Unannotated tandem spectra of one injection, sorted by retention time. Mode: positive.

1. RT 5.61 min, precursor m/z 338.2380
moz = np.array([81.071,83.093,105.072,119.084,168.137,175.158,196.146,222.186,320.260,321.273])
h = np.array([0.301,0.279,0.234,0.251,0.354,0.230,0.395,0.259,1.000,0.237])

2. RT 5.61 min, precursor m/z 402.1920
moz = np.array([84.081,146.059,146.067,149.025,149.095,207.065,220.169,229.046,274.156,290.148])
h = np.array([0.287,1.000,0.275,0.883,0.997,0.741,0.427,0.711,0.299,0.340])

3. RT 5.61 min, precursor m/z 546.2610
moz = np.array([214.142,324.763,375.276,396.135,411.169,465.337,501.222,525.880,528.900,546.260])
h = np.array([0.194,0.360,0.216,0.205,0.212,0.212,0.265,0.313,0.240,1.000])

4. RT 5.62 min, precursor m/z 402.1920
moz = np.array([110.073,129.101,146.062,149.024,149.099,171.007,207.067,220.176,229.048,290.152])
h = np.array([0.584,0.366,0.789,0.923,0.375,0.324,1.000,0.423,0.939,0.221])

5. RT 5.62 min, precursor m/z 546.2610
moz = np.array([84.089,133.082,227.179,275.205,310.231,324.757,338.165,350.194,354.075,448.833])
h = np.array([0.416,0.430,0.493,0.430,0.625,1.000,0.562,0.437,0.416,0.569])

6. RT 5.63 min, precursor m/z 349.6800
moz = np.array([72.081,84.083,118.066,119.069,130.086,135.066,136.077,146.061,147.111,200.109])
h = np.array([0.161,0.289,0.658,0.064,0.086,0.136,0.144,1.000,0.077,0.076])

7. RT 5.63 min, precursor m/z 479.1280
moz = np.array([207.066,215.053,265.107,266.111,266.122])
h = np.array([0.195,0.047,1.000,0.118,0.031])

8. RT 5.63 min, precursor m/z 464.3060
moz = np.array([114.089,114.096,182.160,196.169,220.184,228.160,268.213,276.736,326.285,446.853])
h = np.array([0.735,1.000,0.177,0.335,0.315,0.575,0.379,0.353,0.193,0.157])

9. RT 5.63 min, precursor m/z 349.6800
moz = np.array([72.080,84.080,84.085,118.066,119.049,130.088,135.074,146.061,147.063,165.056])
h = np.array([0.155,0.090,0.101,0.356,0.057,0.204,0.096,1.000,0.069,0.074])

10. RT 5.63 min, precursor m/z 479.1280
moz = np.array([149.024,189.055,207.067,215.052,265.107,266.110,375.107])
h = np.array([0.037,0.049,0.147,0.035,1.000,0.095,0.037])

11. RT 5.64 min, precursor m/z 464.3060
moz = np.array([114.091,114.102,155.130,209.165,213.198,228.162,268.214,276.727,389.808,439.365])
h = np.array([1.000,0.177,0.238,0.240,0.244,0.287,0.217,0.252,0.184,0.164])

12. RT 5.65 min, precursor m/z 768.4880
moz = np.array([89.062,113.099,133.085,177.112,231.163,265.167,275.191,469.307,751.468,752.477])
h = np.array([0.191,0.156,0.937,0.202,0.164,0.155,0.171,0.124,1.000,0.665])

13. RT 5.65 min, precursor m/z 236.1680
moz = np.array([105.068,123.079,133.102,135.080,135.116,149.096,163.114,191.144,192.152,221.120])
h = np.array([0.225,0.161,0.330,0.215,0.199,0.237,0.282,1.000,0.123,0.224])

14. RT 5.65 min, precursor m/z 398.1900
moz = np.array([85.048,105.075,110.068,135.087,147.101,173.100,197.174,212.153,380.265,398.195])
h = np.array([0.714,0.681,0.604,0.714,0.626,0.747,1.000,0.593,0.758,0.901])

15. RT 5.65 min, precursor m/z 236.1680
moz = np.array([105.070,119.089,123.081,133.102,135.121,149.097,163.112,175.111,191.143,221.115])
h = np.array([0.267,0.252,0.416,0.428,0.258,0.265,0.373,0.250,1.000,0.236])

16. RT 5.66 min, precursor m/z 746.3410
moz = np.array([156.078,376.165,728.339,729.345,746.352])
h = np.array([0.132,0.098,1.000,0.423,0.557])

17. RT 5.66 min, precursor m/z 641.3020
moz = np.array([131.049,216.138,217.116,217.127,244.131,265.153,265.164,380.184,398.193,399.190])
h = np.array([0.226,0.500,0.190,0.216,0.331,0.381,0.172,0.113,1.000,0.116])

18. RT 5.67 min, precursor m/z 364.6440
moz = np.array([110.070,110.079,114.091,118.065,133.101,146.061,156.077,156.088,180.138,325.129])
h = np.array([1.000,0.183,0.135,0.303,0.155,0.298,0.975,0.150,0.511,0.185])

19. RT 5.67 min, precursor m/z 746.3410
moz = np.array([156.077,376.165,728.340,729.344,746.352])
h = np.array([0.127,0.075,1.000,0.397,0.393])

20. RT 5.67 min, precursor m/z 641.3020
moz = np.array([131.054,216.138,217.121,244.133,245.138,265.154,265.165,398.191,398.214,399.194])
h = np.array([0.188,0.513,0.407,0.307,0.095,0.287,0.146,1.000,0.134,0.150])

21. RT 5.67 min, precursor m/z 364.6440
moz = np.array([91.054,93.045,110.071,132.082,132.095,136.085,146.062,156.077,180.139,320.145])
h = np.array([0.093,0.073,1.000,0.078,0.084,0.072,0.252,0.860,0.589,0.072])

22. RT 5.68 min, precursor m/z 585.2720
moz = np.array([120.081,146.061,156.139,184.133,184.141,203.085,221.092,222.096,303.206,404.238])
h = np.array([0.300,0.127,0.040,0.312,0.103,0.059,1.000,0.116,0.061,0.040])

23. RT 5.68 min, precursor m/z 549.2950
moz = np.array([89.062,133.082,133.089,144.072,144.083,166.089,177.116,377.134,378.259,532.225])
h = np.array([0.925,0.560,1.000,0.489,0.710,0.308,0.559,0.274,0.284,0.418])

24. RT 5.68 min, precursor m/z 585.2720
moz = np.array([120.081,146.060,156.136,156.145,184.133,184.148,185.139,221.092,222.095,329.189])
h = np.array([0.545,0.121,0.086,0.056,0.383,0.059,0.059,1.000,0.082,0.115])

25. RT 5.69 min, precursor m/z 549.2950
moz = np.array([89.066,131.094,133.088,144.078,166.089,188.110,426.288,435.150,489.198,493.563])
h = np.array([0.292,0.254,1.000,0.528,0.501,0.439,0.251,0.287,0.281,0.416])

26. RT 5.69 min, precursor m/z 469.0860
moz = np.array([149.020,149.029,193.050,215.130,237.076,238.077,321.094])
h = np.array([0.037,0.057,0.338,0.032,1.000,0.053,0.045])

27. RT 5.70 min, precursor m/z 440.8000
moz = np.array([114.092,141.115,155.137,207.119,210.158,213.199,220.189,240.207,268.213,326.281])
h = np.array([1.000,0.140,0.162,0.158,0.173,0.187,0.460,0.145,0.295,0.145])

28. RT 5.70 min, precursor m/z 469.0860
moz = np.array([149.026,193.050,194.054,237.075,238.081])
h = np.array([0.089,0.334,0.038,1.000,0.091])

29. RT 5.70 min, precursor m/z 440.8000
moz = np.array([114.091,165.142,209.163,212.185,228.164,268.210,268.713,279.201,296.251,322.260])
h = np.array([1.000,0.237,0.239,0.254,0.242,0.366,0.268,0.260,0.366,0.305])

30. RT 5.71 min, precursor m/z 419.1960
moz = np.array([72.081,105.072,118.068,129.103,133.099,146.061,222.186,273.127,274.159,290.148])
h = np.array([0.191,0.133,0.310,0.322,0.183,1.000,0.223,0.129,0.218,0.185])

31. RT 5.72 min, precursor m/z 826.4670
moz = np.array([558.291,559.290,826.469])
h = np.array([0.009,0.006,1.000])

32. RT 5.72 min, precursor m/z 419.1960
moz = np.array([72.081,91.059,129.102,146.061,222.185,222.195,290.149,290.159,415.683,419.193])
h = np.array([0.428,0.314,0.998,1.000,0.357,0.350,0.353,0.788,0.384,0.218])

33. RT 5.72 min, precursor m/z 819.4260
moz = np.array([274.151,411.231,515.180,522.303,639.262,690.237,803.419,803.442,811.571,819.432])
h = np.array([0.009,0.014,0.009,0.011,0.012,0.011,0.015,0.023,0.012,1.000])

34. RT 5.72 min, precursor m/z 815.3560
moz = np.array([340.222,535.243,552.233,552.254,603.344,634.260,727.329,753.392,769.472,815.359])
h = np.array([0.009,0.011,0.005,0.006,0.006,0.006,0.009,0.011,0.011,1.000])

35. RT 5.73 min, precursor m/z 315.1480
moz = np.array([119.085,122.043,147.110,147.127,171.119,187.153,189.104,229.084,255.159,288.139])
h = np.array([0.890,0.890,0.849,1.000,0.767,0.671,0.898,0.822,0.964,0.657])

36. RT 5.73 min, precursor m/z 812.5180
moz = np.array([89.065,133.086,177.111,207.132,219.125,249.183,257.192,795.494,796.498,812.516])
h = np.array([0.103,0.777,0.428,0.098,0.103,0.119,0.073,1.000,0.704,0.478])

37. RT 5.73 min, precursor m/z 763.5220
moz = np.array([577.913,634.955,642.976,690.991,697.991,698.491,754.515,754.539,755.027,763.531])
h = np.array([0.025,0.038,0.026,0.030,0.026,0.025,0.044,0.031,0.063,1.000])

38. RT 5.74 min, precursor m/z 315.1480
moz = np.array([105.076,149.096,175.149,205.074,224.120,233.165,246.148,255.153,255.165,274.146])
h = np.array([0.949,0.680,0.897,0.756,0.847,0.680,0.641,0.756,1.000,0.667])

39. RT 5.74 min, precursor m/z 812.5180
moz = np.array([89.061,133.086,177.112,231.160,275.189,319.206,557.358,795.500,796.497,812.519])
h = np.array([0.083,0.291,0.353,0.109,0.148,0.077,0.070,1.000,0.388,0.405])

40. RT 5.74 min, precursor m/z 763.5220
moz = np.array([620.217,634.454,634.958,642.951,647.365,669.295,690.999,754.517,755.030,763.529])
h = np.array([0.028,0.054,0.043,0.028,0.057,0.044,0.047,0.033,0.026,1.000])

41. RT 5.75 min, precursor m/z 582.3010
moz = np.array([582.321])
h = np.array([1.000])

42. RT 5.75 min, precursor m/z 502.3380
moz = np.array([114.093,210.149,228.159,268.227,275.210,324.261,331.767,341.252,390.314,446.345])
h = np.array([1.000,0.726,0.219,0.150,0.150,0.186,0.208,0.150,0.216,0.165])

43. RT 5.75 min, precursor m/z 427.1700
moz = np.array([100.109,101.115,114.086,114.094,146.059,213.194,258.113,287.109,368.163,410.294])
h = np.array([0.297,0.250,0.398,1.000,0.375,0.312,0.519,0.382,0.260,0.453])

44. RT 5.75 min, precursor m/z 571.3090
moz = np.array([89.061,144.076,166.089,177.113,188.099,221.143,315.149,375.217,397.335,470.372])
h = np.array([0.725,1.000,0.377,0.312,0.206,0.176,0.169,0.190,0.234,0.174])

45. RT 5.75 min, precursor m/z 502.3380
moz = np.array([114.091,114.098,135.123,163.095,196.167,210.155,219.108,268.212,268.720,331.262])
h = np.array([1.000,0.267,0.235,0.271,0.307,0.245,0.261,0.295,0.410,0.484])

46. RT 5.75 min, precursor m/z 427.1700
moz = np.array([114.092,172.095,184.142,228.168,279.170,284.236,315.243,355.104,393.468,411.275])
h = np.array([1.000,0.567,0.558,0.904,0.846,0.548,0.606,0.558,0.587,0.577])

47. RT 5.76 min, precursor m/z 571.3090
moz = np.array([89.061,133.088,144.077,144.086,149.102,166.086,177.114,326.301,358.187,388.807])
h = np.array([0.422,0.533,1.000,0.221,0.207,0.502,0.285,0.236,0.264,0.224])

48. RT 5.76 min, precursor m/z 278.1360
moz = np.array([146.099,162.094,191.145,201.048,243.187,261.194,261.206])
h = np.array([0.050,0.076,0.121,1.000,0.085,0.065,0.043])

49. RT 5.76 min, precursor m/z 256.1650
moz = np.array([83.087,93.068,95.084,110.097,110.103,111.080,128.104,138.092,139.079,210.193])
h = np.array([0.512,0.160,0.105,0.785,0.326,0.252,0.129,1.000,0.208,0.131])

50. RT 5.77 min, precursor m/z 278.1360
moz = np.array([136.118,146.095,161.106,162.092,162.101,173.048,201.049,243.185,261.196,261.209])
h = np.array([0.049,0.047,0.054,0.268,0.087,0.046,1.000,0.168,0.181,0.068])

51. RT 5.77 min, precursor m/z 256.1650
moz = np.array([83.085,93.071,95.087,100.115,110.099,111.079,111.086,138.093,139.080,210.188])
h = np.array([0.355,0.312,0.145,0.224,0.707,0.200,0.258,1.000,0.177,0.140])

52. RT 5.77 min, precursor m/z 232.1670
moz = np.array([77.038,103.057,115.052,120.079,121.092,131.050,131.096,135.112,146.097,160.114])
h = np.array([0.253,1.000,0.572,0.463,0.582,0.817,0.258,0.267,0.256,0.354])

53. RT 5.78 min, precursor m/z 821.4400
moz = np.array([721.357,722.361,803.449,821.444])
h = np.array([0.119,0.039,0.006,1.000])

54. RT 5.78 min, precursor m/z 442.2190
moz = np.array([119.091,168.152,185.027,199.058,201.168,266.192,278.132,306.221,323.234,426.198])
h = np.array([0.675,0.629,0.564,0.563,0.600,0.582,0.957,0.582,0.816,1.000])

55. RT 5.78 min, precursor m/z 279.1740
moz = np.array([136.115,146.099,162.090,162.098,164.109,201.045,201.053,202.052,243.187,261.196])
h = np.array([0.057,0.046,0.240,0.075,0.053,1.000,0.489,0.162,0.089,0.192])

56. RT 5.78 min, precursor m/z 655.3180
moz = np.array([228.156,228.167,265.154,397.304,411.288,412.207,510.391,637.453,638.455,655.321])
h = np.array([0.185,0.197,0.240,0.292,0.222,0.643,0.455,1.000,0.352,0.194])

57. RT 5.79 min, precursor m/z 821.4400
moz = np.array([721.355,722.362,722.393,821.444])
h = np.array([0.119,0.042,0.008,1.000])

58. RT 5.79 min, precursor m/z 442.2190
moz = np.array([98.100,125.003,171.009,208.152,227.169,228.168,239.126,243.184,360.092,434.288])
h = np.array([0.584,0.542,1.000,0.617,0.800,0.642,0.492,0.517,0.500,0.858])

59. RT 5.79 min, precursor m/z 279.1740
moz = np.array([134.104,162.088,162.099,173.048,173.055,201.048,202.052,202.060,243.186,261.201])
h = np.array([0.041,0.066,0.083,0.041,0.070,1.000,0.169,0.054,0.059,0.060])

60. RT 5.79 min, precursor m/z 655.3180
moz = np.array([216.145,228.158,355.226,397.306,411.288,412.217,524.380,637.452,638.464,655.326])
h = np.array([0.193,0.495,0.321,0.680,0.266,0.232,0.415,1.000,0.226,0.216])

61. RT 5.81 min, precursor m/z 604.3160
moz = np.array([604.334,604.405])
h = np.array([1.000,0.007])

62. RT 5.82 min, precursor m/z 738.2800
moz = np.array([120.080,302.117,315.115,316.115,403.184,449.183,492.221,492.242,649.239,738.288])
h = np.array([0.132,0.068,1.000,0.120,0.089,0.117,0.073,0.070,0.064,0.065])

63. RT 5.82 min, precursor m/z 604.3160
moz = np.array([604.334,604.399])
h = np.array([1.000,0.008])

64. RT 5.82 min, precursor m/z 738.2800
moz = np.array([120.080,292.131,315.113,316.116,431.172,520.219,621.245,649.235,715.382,721.376])
h = np.array([0.107,0.103,1.000,0.096,0.126,0.181,0.096,0.123,0.101,0.143])

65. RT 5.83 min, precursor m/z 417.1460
moz = np.array([105.078,209.097,253.111,262.117,291.706,324.657,334.160,336.214,342.145,377.161])
h = np.array([0.280,1.000,0.434,0.706,0.315,0.303,0.354,0.297,0.300,0.303])

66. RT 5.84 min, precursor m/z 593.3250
moz = np.array([133.089,156.077,274.122,389.669,407.667,445.762,479.348,490.222,505.293,576.251])
h = np.array([0.619,0.794,0.618,0.824,0.559,0.794,1.000,0.549,0.647,0.657])

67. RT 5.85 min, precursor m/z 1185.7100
moz = np.array([719.338,867.134,962.756,1012.696,1075.336,1096.428,1131.996,1139.510,1164.042,1185.725])
h = np.array([0.402,0.685,0.348,0.326,0.326,0.293,0.293,0.587,0.337,1.000])

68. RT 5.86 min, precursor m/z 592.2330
moz = np.array([110.081,119.084,156.075,430.176,437.178,437.197,449.673,465.344,470.853,546.260])
h = np.array([0.418,0.442,1.000,0.439,0.922,0.437,0.389,0.605,0.582,0.453])

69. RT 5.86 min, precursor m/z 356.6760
moz = np.array([95.087,135.066,136.077,146.059,155.146,159.102,175.121,201.098,254.125,320.174])
h = np.array([0.179,0.178,0.636,0.207,0.316,0.315,0.283,1.000,0.226,0.211])

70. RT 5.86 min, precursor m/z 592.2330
moz = np.array([156.075,179.031,248.176,274.116,370.094,393.299,428.689,432.977,437.180,448.130])
h = np.array([0.903,0.600,0.665,0.831,0.591,0.942,0.656,0.979,0.755,1.000])

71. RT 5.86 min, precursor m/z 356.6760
moz = np.array([123.044,135.067,136.076,136.083,146.062,160.109,165.059,175.121,201.100,203.081])
h = np.array([0.172,0.284,0.240,0.210,0.199,0.175,0.143,0.306,1.000,0.209])

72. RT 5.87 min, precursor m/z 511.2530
moz = np.array([86.102,217.118,231.105,248.121,248.137,265.158,294.155,398.188,406.225,406.243])
h = np.array([0.688,0.482,0.407,0.461,0.892,0.529,0.386,1.000,0.446,0.495])

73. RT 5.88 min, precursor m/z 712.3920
moz = np.array([158.100,159.094,265.122,265.133,421.315,499.748,514.299,516.235,547.802,670.179])
h = np.array([0.609,0.671,0.773,0.635,0.607,1.000,0.947,0.628,0.628,0.596])

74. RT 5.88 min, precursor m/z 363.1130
moz = np.array([114.090,114.097,146.105,156.078,258.125,262.229,317.175,319.196,323.191,346.188])
h = np.array([0.590,1.000,0.847,0.847,0.901,0.611,0.611,0.793,0.976,0.687])

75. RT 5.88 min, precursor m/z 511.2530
moz = np.array([193.039,210.156,240.185,248.133,277.200,312.205,398.198,406.233,466.282,492.360])
h = np.array([0.369,0.432,0.470,1.000,0.374,0.403,0.796,0.575,0.364,0.456])

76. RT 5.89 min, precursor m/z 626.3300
moz = np.array([626.347,626.416])
h = np.array([1.000,0.022])

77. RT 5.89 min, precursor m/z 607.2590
moz = np.array([146.059,146.067,149.094,203.080,203.090,224.129,282.111,384.161,483.858,598.928])
h = np.array([0.358,0.240,0.187,0.714,1.000,0.377,0.209,0.406,0.171,0.248])

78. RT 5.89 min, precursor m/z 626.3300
moz = np.array([581.234])
h = np.array([1.000])

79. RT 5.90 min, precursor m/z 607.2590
moz = np.array([146.060,146.069,203.081,208.141,225.139,282.116,327.134,384.154,402.752,535.384])
h = np.array([0.810,0.256,1.000,0.206,0.141,0.160,0.258,0.151,0.215,0.152])

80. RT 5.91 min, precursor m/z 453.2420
moz = np.array([89.062,114.091,115.097,133.086,177.136,309.257,393.216,437.234,447.255,453.238])
h = np.array([0.678,0.506,0.533,0.566,0.480,0.589,0.923,0.568,0.822,1.000])

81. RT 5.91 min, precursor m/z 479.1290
moz = np.array([207.067,208.068,215.066,229.045,241.151,265.107,265.120,266.109,375.100,439.138])
h = np.array([0.241,0.041,0.045,0.082,0.050,1.000,0.200,0.083,0.064,0.040])

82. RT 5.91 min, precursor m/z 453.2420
moz = np.array([89.060,114.095,210.161,217.108,261.138,323.208,332.075,393.208,437.243,453.237])
h = np.array([0.401,1.000,0.330,0.318,0.387,0.332,0.387,0.690,0.506,0.623])

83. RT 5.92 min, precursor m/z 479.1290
moz = np.array([149.026,207.066,215.057,265.108,266.115,305.147,317.197,375.105,421.107,462.187])
h = np.array([0.065,0.119,0.049,1.000,0.072,0.046,0.041,0.043,0.054,0.056])

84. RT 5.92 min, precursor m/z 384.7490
moz = np.array([83.087,100.111,114.091,114.097,147.064,209.167,210.155,220.186,260.108,286.091])
h = np.array([0.241,0.483,1.000,0.382,0.228,0.538,0.702,0.234,0.467,0.242])

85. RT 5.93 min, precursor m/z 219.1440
moz = np.array([91.055,105.067,107.087,119.085,121.101,133.104,145.103,161.132,203.144,204.149])
h = np.array([0.096,0.119,0.106,0.264,0.223,0.354,0.111,0.131,1.000,0.143])

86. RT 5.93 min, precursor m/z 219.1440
moz = np.array([93.072,105.070,107.088,119.085,121.101,131.085,133.103,145.100,161.131,203.143])
h = np.array([0.103,0.249,0.174,0.201,0.194,0.119,0.262,0.107,0.185,1.000])

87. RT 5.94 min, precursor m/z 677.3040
moz = np.array([114.093,454.330,464.831,465.339,490.844,548.299,573.841,605.456,668.986,669.489])
h = np.array([0.579,0.537,0.663,0.571,0.521,0.654,0.529,0.596,1.000,0.623])

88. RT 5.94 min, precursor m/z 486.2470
moz = np.array([93.080,126.094,135.078,137.098,206.043,263.094,276.214,379.345,404.214,468.288])
h = np.array([1.000,0.457,0.524,0.410,0.429,0.410,0.581,0.771,0.419,0.486])

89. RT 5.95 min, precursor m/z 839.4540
moz = np.array([383.250,399.730,414.184,425.205,554.886,570.255,721.348,743.327,821.431,839.454])
h = np.array([0.006,0.007,0.006,0.007,0.007,0.013,0.007,0.006,0.006,1.000])

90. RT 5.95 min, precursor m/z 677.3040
moz = np.array([146.066,548.919,605.945,612.932,614.451,658.533,662.426,668.988,669.478,669.962])
h = np.array([0.337,0.504,0.601,0.425,0.434,0.379,0.312,0.441,0.393,1.000])

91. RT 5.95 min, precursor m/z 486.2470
moz = np.array([112.114,137.109,182.200,201.172,210.154,238.080,299.148,341.154,364.241,443.204])
h = np.array([1.000,0.896,0.806,0.776,0.791,0.851,0.746,0.851,0.843,0.896])

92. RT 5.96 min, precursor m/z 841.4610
moz = np.array([411.216,556.277,592.257,655.351,686.642,841.470])
h = np.array([0.007,0.012,0.005,0.007,0.005,1.000])

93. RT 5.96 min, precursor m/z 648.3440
moz = np.array([247.104,248.116,594.571])
h = np.array([1.000,0.751,0.671])

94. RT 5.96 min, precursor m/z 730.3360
moz = np.array([116.070,146.059,220.134,233.098,396.158,397.165,434.215,452.224,511.207,730.340])
h = np.array([0.201,0.099,0.624,0.133,1.000,0.097,0.115,0.165,0.159,0.154])

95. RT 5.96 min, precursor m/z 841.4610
moz = np.array([146.066,411.219,455.232,556.268,556.288,557.286,746.974,769.852,779.497,841.469])
h = np.array([0.006,0.013,0.007,0.009,0.007,0.008,0.006,0.006,0.006,1.000])

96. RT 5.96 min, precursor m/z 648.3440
moz = np.array([146.061,205.112,247.111,248.117,283.122,367.203,428.196,455.762,467.234,613.267])
h = np.array([0.755,0.446,0.884,1.000,0.527,0.466,0.609,0.473,0.446,0.500])

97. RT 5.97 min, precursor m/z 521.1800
moz = np.array([114.088,145.054,156.071,156.078,156.087,207.068,342.176,414.684,435.045,504.132])
h = np.array([0.402,0.341,0.223,1.000,0.327,0.331,0.287,0.277,0.273,0.205])

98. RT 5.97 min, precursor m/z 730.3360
moz = np.array([116.071,146.059,192.138,220.140,233.096,368.154,396.155,397.166,434.213,511.220])
h = np.array([0.120,0.334,0.121,0.399,0.244,0.116,1.000,0.108,0.218,0.229])

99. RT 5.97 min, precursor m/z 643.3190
moz = np.array([120.081,146.061,170.154,198.149,247.109,265.118,266.124,343.203,462.261,463.265])
h = np.array([0.458,0.377,0.050,0.402,0.104,1.000,0.101,0.054,0.221,0.051])

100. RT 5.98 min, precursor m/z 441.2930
moz = np.array([100.116,114.092,114.099,155.130,196.172,203.086,210.150,228.163,268.215,276.731])
h = np.array([0.164,1.000,0.272,0.211,0.212,0.296,0.378,0.252,0.248,0.211])

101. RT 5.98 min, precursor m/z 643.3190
moz = np.array([120.081,146.060,170.155,198.150,247.109,265.118,266.121,343.202,462.261,463.262])
h = np.array([0.441,0.344,0.049,0.388,0.136,1.000,0.089,0.061,0.212,0.053])

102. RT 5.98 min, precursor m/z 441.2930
moz = np.array([114.092,155.131,210.152,213.194,266.215,268.215,268.715,322.262,326.282,343.315])
h = np.array([1.000,0.211,0.504,0.227,0.382,0.332,0.267,0.206,0.179,0.242])

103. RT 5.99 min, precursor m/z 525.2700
moz = np.array([109.104,206.087,248.130,248.140,388.296,389.811,395.799,405.287,406.233,412.209])
h = np.array([0.208,0.275,0.365,0.247,0.243,0.234,0.211,0.275,1.000,0.448])

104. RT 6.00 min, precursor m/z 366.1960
moz = np.array([103.059,107.054,107.086,114.096,149.095,245.130,321.208,325.183,349.172,366.191])
h = np.array([0.683,0.492,0.492,0.643,0.603,0.784,0.643,0.693,0.492,1.000])

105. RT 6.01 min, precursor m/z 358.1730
moz = np.array([112.114,135.081,153.056,247.098,248.099,276.127])
h = np.array([0.067,0.168,0.117,1.000,0.108,0.163])

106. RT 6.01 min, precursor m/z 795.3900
moz = np.array([274.119,376.153,393.175,437.185,437.201,556.241,557.244,777.395,778.388,795.393])
h = np.array([0.099,0.034,0.038,0.105,0.035,1.000,0.250,0.061,0.043,0.153])

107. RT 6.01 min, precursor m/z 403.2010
moz = np.array([114.092,126.095,146.061,213.193,222.190,274.162,290.149,313.198,331.211,332.210])
h = np.array([0.258,0.125,0.376,0.094,0.199,0.189,0.158,0.118,1.000,0.146])

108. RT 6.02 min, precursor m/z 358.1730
moz = np.array([107.046,112.111,135.082,136.083,153.056,247.098,248.100,276.128])
h = np.array([0.039,0.044,0.162,0.046,0.094,1.000,0.063,0.141])

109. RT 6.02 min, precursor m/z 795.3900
moz = np.array([146.066,274.116,274.129,393.176,437.185,556.243,557.243,777.385,778.380,795.393])
h = np.array([0.041,0.109,0.047,0.067,0.085,1.000,0.246,0.098,0.106,0.312])

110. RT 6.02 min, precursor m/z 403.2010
moz = np.array([112.125,114.091,118.067,126.096,129.102,146.060,222.187,268.218,290.156,331.208])
h = np.array([0.179,0.252,0.171,0.238,0.161,0.460,0.199,0.134,0.185,1.000])

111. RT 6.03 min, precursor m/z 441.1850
moz = np.array([114.090,157.085,197.081,209.166,210.151,211.090,211.101,212.105,253.100,267.125])
h = np.array([1.000,0.401,0.876,0.458,0.667,0.475,0.631,0.335,0.304,0.268])

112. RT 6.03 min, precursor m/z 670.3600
moz = np.array([456.413,516.300,521.366,580.246,595.181,598.931,604.884,634.276,661.021,662.410])
h = np.array([0.740,1.000,0.504,0.513,0.597,0.487,0.555,0.437,0.874,0.580])

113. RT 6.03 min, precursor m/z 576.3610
moz = np.array([279.204,351.783,362.274,395.279,419.286,480.866,512.355,512.371,530.009,566.800])
h = np.array([0.969,0.865,0.709,0.562,0.792,1.000,0.612,0.596,0.542,0.552])

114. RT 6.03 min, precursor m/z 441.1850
moz = np.array([114.091,197.077,207.068,210.147,211.093,211.104,231.125,253.104,267.124,411.221])
h = np.array([1.000,0.418,0.226,0.395,0.777,0.510,0.215,0.613,0.826,0.232])

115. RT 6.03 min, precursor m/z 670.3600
moz = np.array([229.112,386.020,438.203,521.887,525.685,549.398,580.303,647.457,662.447,662.481])
h = np.array([0.948,0.710,0.632,0.750,0.684,0.671,0.619,0.698,0.842,1.000])

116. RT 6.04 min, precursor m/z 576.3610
moz = np.array([171.125,177.089,252.120,384.202,447.985,459.237,472.994,495.475,512.356,512.861])
h = np.array([0.403,0.351,0.472,0.422,0.453,0.541,0.836,1.000,0.535,0.440])

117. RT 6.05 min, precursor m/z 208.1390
moz = np.array([77.042,81.071,84.961,91.056,93.073,95.084,120.082,145.077,194.095,194.108])
h = np.array([0.070,0.086,1.000,0.104,0.072,0.112,0.066,0.046,0.099,0.047])

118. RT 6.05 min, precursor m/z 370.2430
moz = np.array([114.092,127.094,141.113,148.122,195.163,196.166,209.171,283.137,310.290,370.243])
h = np.array([1.000,0.098,0.093,0.161,0.105,0.147,0.108,0.109,0.079,0.080])

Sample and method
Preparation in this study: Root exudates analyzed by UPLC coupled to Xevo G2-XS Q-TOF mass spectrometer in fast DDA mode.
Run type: pooled QC
Study: CoverCrop RootExudates LCMS/MS DDA
MassIVE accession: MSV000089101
